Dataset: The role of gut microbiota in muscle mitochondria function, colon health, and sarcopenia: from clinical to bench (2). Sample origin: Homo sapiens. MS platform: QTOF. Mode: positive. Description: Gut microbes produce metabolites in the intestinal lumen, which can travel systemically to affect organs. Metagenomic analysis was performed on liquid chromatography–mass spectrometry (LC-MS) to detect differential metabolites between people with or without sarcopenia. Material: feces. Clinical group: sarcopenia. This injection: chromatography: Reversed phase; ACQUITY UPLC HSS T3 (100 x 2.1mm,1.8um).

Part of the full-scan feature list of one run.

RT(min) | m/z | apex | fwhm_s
7.02 | 281.173 | 3.2e2 | 2
7.03 | 289.190 | 5.4e2 | 3
7.04 | 367.208 | 3.2e2 | 14
7.06 | 346.258 | 1.0e3 | 47
7.06 | 365.193 | 3.3e2 | 19
7.06 | 295.227 | 1.3e3 | 54
7.06 | 337.235 | 4.6e2 | 16
7.06 | 364.269 | 4.4e2 | 33
7.07 | 253.216 | 8.0e2 | 27
7.08 | 655.273 | 4.8e2 | 2
7.08 | 294.214 | 2.7e2 | 4
7.09 | 275.200 | 3.3e2 | 17
7.10 | 298.274 | 1.2e3 | 3
7.10 | 280.264 | 5.2e2 | 3
7.11 | 311.221 | 6.4e2 | 67
7.11 | 358.294 | 5.2e2 | 5
7.11 | 352.218 | 2.2e2 | 2
7.12 | 237.184 | 4.1e2 | 17
7.14 | 351.214 | 1.2e3 | 65
7.15 | 293.210 | 1.3e3 | 60
7.15 | 229.141 | 3.9e2 | 34
7.17 | 250.178 | 2.9e2 | 3
7.17 | 207.159 | 2.7e2 | 7
7.19 | 107.070 | 3.3e2 | 20
7.19 | 294.214 | 2.6e2 | 4
7.21 | 195.138 | 2.9e2 | 2
7.22 | 413.266 | 8.8e2 | 3
7.22 | 391.284 | 7.4e2 | 3
7.24 | 318.300 | 4.9e2 | 4
7.28 | 277.178 | 3.0e2 | 5
7.29 | 258.279 | 9.9e2 | 4
7.29 | 262.981 | 8.6e2 | 120
7.29 | 237.184 | 2.5e2 | 3
7.30 | 80.948 | 3.1e2 | 4
7.31 | 305.174 | 4.7e2 | 3
7.32 | 390.357 | 1.2e3 | 4
7.32 | 99.980 | 3.1e2 | 11
7.34 | 288.290 | 1.0e3 | 5
7.35 | 281.137 | 3.4e2 | 2
7.35 | 453.167 | 1.2e3 | 3
7.35 | 119.085 | 1.2e3 | 3
7.35 | 460.269 | 4.7e2 | 3
7.36 | 240.987 | 4.7e2 | 54
7.37 | 337.235 | 8.5e2 | 4
7.37 | 297.242 | 7.9e2 | 3
7.37 | 279.232 | 5.4e2 | 10
7.37 | 315.253 | 4.8e2 | 2
7.37 | 207.159 | 3.2e2 | 2
7.37 | 82.998 | 2.8e2 | 4
7.40 | 277.178 | 3.6e2 | 4
7.40 | 291.193 | 1.1e3 | 27
7.40 | 443.287 | 4.4e2 | 2
7.40 | 301.292 | 2.9e2 | 3
7.42 | 329.004 | 3.5e2 | 4
7.42 | 186.119 | 3.1e2 | 2
7.44 | 585.269 | 5.9e2 | 3
7.44 | 369.224 | 5.0e2 | 62
7.44 | 327.008 | 4.2e2 | 4
7.44 | 365.193 | 3.0e2 | 4
7.45 | 286.238 | 4.0e2 | 36
7.45 | 286.274 | 3.8e2 | 6
7.45 | 807.572 | 4.6e2 | 2
7.47 | 269.211 | 1.2e3 | 19
7.47 | 312.289 | 5.5e2 | 3
7.47 | 364.270 | 5.1e2 | 8
7.50 | 251.200 | 6.8e2 | 23
7.50 | 583.251 | 6.4e2 | 3
7.50 | 321.240 | 4.2e2 | 9
7.50 | 319.224 | 3.1e2 | 7
7.50 | 281.247 | 7.1e2 | 9
7.50 | 95.086 | 3.5e2 | 11
7.51 | 353.229 | 3.1e2 | 7
7.52 | 81.070 | 3.5e2 | 12
7.52 | 80.948 | 2.6e2 | 3
7.57 | 789.465 | 5.7e2 | 2
7.58 | 474.227 | 9.7e2 | 3
7.59 | 407.301 | 6.2e2 | 3
7.59 | 434.311 | 3.7e2 | 3
7.59 | 416.215 | 3.3e2 | 2
7.63 | 346.258 | 5.2e2 | 7
7.65 | 429.239 | 1.0e3 | 3
7.65 | 426.261 | 6.8e2 | 3
7.65 | 322.274 | 4.3e2 | 3
7.65 | 408.310 | 6.5e2 | 2
7.65 | 819.513 | 6.2e2 | 2
7.65 | 498.243 | 5.4e2 | 2
7.65 | 309.257 | 3.8e2 | 2
7.65 | 346.331 | 3.4e2 | 11
7.67 | 293.210 | 7.6e2 | 37
7.67 | 545.311 | 3.1e2 | 3
7.68 | 286.237 | 3.2e2 | 4
7.70 | 714.492 | 9.4e2 | 5
7.73 | 446.253 | 1.1e3 | 5
7.73 | 846.439 | 7.2e2 | 2
7.73 | 867.369 | 5.1e2 | 2
7.73 | 77.039 | 4.0e2 | 2
7.73 | 82.998 | 2.8e2 | 9
7.74 | 473.264 | 1.1e3 | 5
7.74 | 107.086 | 7.1e2 | 4
7.74 | 295.117 | 6.7e2 | 3
